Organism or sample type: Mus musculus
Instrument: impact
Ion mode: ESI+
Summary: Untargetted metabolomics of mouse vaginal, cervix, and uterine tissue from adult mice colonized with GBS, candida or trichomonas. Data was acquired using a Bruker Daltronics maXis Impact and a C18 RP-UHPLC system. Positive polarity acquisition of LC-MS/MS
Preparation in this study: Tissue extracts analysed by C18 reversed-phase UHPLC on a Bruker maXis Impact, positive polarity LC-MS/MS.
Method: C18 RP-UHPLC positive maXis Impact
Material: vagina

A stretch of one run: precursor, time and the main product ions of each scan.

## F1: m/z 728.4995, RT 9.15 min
184.0705 3
320.8618 5
728.5016 100

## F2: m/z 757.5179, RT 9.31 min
226.9501 13
757.5215 100

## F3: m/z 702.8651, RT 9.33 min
90.9776 4
158.9635 12
184.0739 100
185.0765 6
226.9529 45
362.9323 3
699.4745 3
699.9805 3

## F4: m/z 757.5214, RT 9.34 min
184.0730 4
216.9228 3
226.9571 4
757.5215 100

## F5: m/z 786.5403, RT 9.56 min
164.0081 4
184.0742 9
226.9517 6
398.8730 3
466.8654 5
490.8169 4
506.8618 3
558.8002 3
784.4863 4
786.5412 100

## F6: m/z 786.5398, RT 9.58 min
226.9523 8
420.8626 3
466.8670 4
534.8509 3
558.7983 3
605.5495 3
643.4706 3
644.4687 4
784.4818 5
786.5428 100

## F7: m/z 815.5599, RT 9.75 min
158.9653 4
226.9500 6
815.5618 100

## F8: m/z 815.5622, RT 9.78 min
90.9761 5
158.9667 3
184.0759 3
207.9995 3
226.9522 4
815.5621 100

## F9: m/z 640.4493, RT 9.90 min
129.9897 8
158.9646 9
200.9574 5
226.9525 8
240.9172 8
322.8694 6
390.8559 14
430.8505 9
640.4459 100

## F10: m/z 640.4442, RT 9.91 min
158.9644 13
216.9250 5
226.9488 12
265.9641 9
322.8623 5
390.8581 17
391.8507 6
430.8463 6
458.8386 8
640.4460 100

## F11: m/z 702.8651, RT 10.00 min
90.9755 13
158.9654 19
184.0739 3
226.9519 100
227.9552 3
264.2679 10
294.9421 8
362.9267 16
429.3430 3
430.9146 7

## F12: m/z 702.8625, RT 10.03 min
90.9757 7
158.9642 23
184.0738 7
226.9516 100
227.9546 5
264.2702 3
265.9626 3
294.9392 5
362.9281 14
430.9135 7
